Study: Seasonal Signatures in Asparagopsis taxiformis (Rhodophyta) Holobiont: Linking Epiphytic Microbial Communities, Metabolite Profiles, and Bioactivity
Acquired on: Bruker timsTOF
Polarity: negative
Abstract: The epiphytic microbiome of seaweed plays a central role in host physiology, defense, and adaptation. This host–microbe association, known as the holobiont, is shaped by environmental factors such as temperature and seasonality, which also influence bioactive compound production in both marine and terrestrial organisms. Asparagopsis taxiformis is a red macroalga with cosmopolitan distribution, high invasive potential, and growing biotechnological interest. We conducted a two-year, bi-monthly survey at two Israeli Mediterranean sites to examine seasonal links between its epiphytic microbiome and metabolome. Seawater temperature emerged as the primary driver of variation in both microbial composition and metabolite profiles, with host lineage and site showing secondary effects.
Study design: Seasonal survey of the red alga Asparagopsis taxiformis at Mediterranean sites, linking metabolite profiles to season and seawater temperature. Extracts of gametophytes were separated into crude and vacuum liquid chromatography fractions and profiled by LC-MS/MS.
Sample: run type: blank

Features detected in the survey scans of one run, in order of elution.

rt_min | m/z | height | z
11.56 | 680.3184 | 3.8e3 | 1
11.56 | 640.3034 | 1.9e3 | -
11.58 | 172.9583 | 4.3e3 | -
11.58 | 496.2826 | 2.1e3 | -
11.60 | 174.9543 | 2.1e3 | -
11.62 | 234.9212 | 1.9e3 | -
11.64 | 237.9162 | 5.7e3 | -
11.64 | 376.8564 | 2.8e3 | -
11.64 | 314.8938 | 2.1e3 | -
11.66 | 236.9165 | 3.2e4 | -
11.66 | 316.8894 | 1.9e3 | -
11.66 | 290.9040 | 1.6e3 | -
11.66 | 100.9681 | 1.6e3 | -
11.68 | 238.9126 | 1.5e4 | -
11.68 | 176.9495 | 3.9e3 | -
11.68 | 318.8858 | 3.5e3 | -
11.68 | 239.9120 | 2.6e3 | -
11.69 | 240.9086 | 3.7e3 | -
11.69 | 180.9411 | 2.8e3 | -
11.69 | 134.8950 | 1.8e3 | -
11.69 | 374.8605 | 1.6e3 | -
11.71 | 178.9452 | 4.7e3 | -
11.71 | 378.8524 | 2.5e3 | -
11.71 | 525.2116 | 1.7e3 | -
11.73 | 134.9733 | 2.2e3 | -
11.73 | 158.9388 | 2.0e3 | -
11.80 | 156.9552 | 1.8e3 | -
11.81 | 286.8914 | 4.7e3 | -
11.81 | 119.9472 | 2.6e3 | -
11.83 | 246.8987 | 5.9e3 | -
11.83 | 180.9268 | 3.2e3 | -
11.83 | 288.8887 | 1.6e3 | -
11.85 | 352.8632 | 6.0e3 | -
11.85 | 116.9726 | 2.3e3 | -
11.89 | 120.9489 | 2.7e3 | -
11.89 | 354.8604 | 2.2e3 | -
11.89 | 248.8958 | 1.8e3 | -
11.89 | 498.8205 | 1.6e3 | -
11.91 | 458.8290 | 2.7e3 | -
11.94 | 118.9519 | 7.6e3 | -
11.94 | 392.8564 | 4.8e3 | -
11.94 | 434.8550 | 4.0e3 | -
11.94 | 145.9710 | 2.2e3 | -
11.96 | 596.7864 | 2.0e3 | -
11.98 | 652.7899 | 2.1e3 | -
11.98 | 758.7534 | 1.8e3 | -
12.03 | 840.7002 | 2.7e3 | -
12.03 | 641.7798 | 2.4e3 | -
12.05 | 562.8008 | 2.9e3 | -
12.07 | 350.8708 | 5.7e3 | -
12.07 | 425.8490 | 2.2e3 | -
12.07 | 402.8703 | 1.6e3 | -
12.09 | 580.8137 | 2.6e3 | -
12.09 | 779.7315 | 1.8e3 | -
12.09 | 832.7147 | 1.6e3 | -
12.11 | 546.8259 | 5.8e3 | -
12.11 | 456.8354 | 5.0e3 | -
12.11 | 376.9074 | 4.4e3 | -
12.11 | 930.6902 | 3.1e3 | -
12.11 | 726.7501 | 3.0e3 | -
12.11 | 482.8721 | 2.5e3 | -
12.13 | 440.8611 | 1.9e4 | -
12.13 | 612.7982 | 1.6e4 | -
12.13 | 665.7807 | 7.4e3 | -
12.13 | 416.8426 | 6.7e3 | -
12.13 | 685.7772 | 4.9e3 | -
12.13 | 673.7681 | 4.1e3 | -
12.13 | 416.8998 | 3.5e3 | -
12.13 | 522.8072 | 3.4e3 | -
12.13 | 693.7647 | 2.8e3 | -
12.13 | 142.9964 | 2.3e3 | -
12.13 | 690.7614 | 1.8e3 | -
12.13 | 626.7905 | 1.8e3 | -
12.15 | 734.7367 | 2.3e3 | -
12.15 | 474.8484 | 2.1e3 | -
12.17 | 347.8871 | 1.6e4 | 1
12.17 | 408.8562 | 6.1e3 | -
12.17 | 384.8770 | 4.9e3 | -
12.17 | 640.7822 | 4.7e3 | -
12.17 | 738.7590 | 3.5e3 | -
12.17 | 746.7461 | 2.9e3 | -
12.17 | 246.9428 | 2.1e3 | -
12.17 | 114.9347 | 2.1e3 | -
12.19 | 144.9756 | 2.6e4 | -
12.19 | 206.9503 | 1.5e4 | -
12.19 | 506.8332 | 1.4e4 | -
12.19 | 312.9148 | 1.3e4 | -
12.19 | 632.7950 | 7.8e3 | -
12.19 | 718.7626 | 7.6e3 | -
12.19 | 375.8706 | 4.9e3 | -
12.19 | 162.9604 | 4.7e3 | -
12.19 | 732.7549 | 2.0e3 | -
12.19 | 646.7867 | 1.8e3 | -
12.19 | 679.7717 | 1.8e3 | -
12.20 | 367.8834 | 1.6e4 | -
12.20 | 824.7262 | 9.2e3 | -
12.20 | 620.7862 | 4.5e3 | -
12.20 | 310.8783 | 4.4e3 | -
12.20 | 355.8744 | 4.0e3 | -
12.20 | 587.8002 | 4.0e3 | -
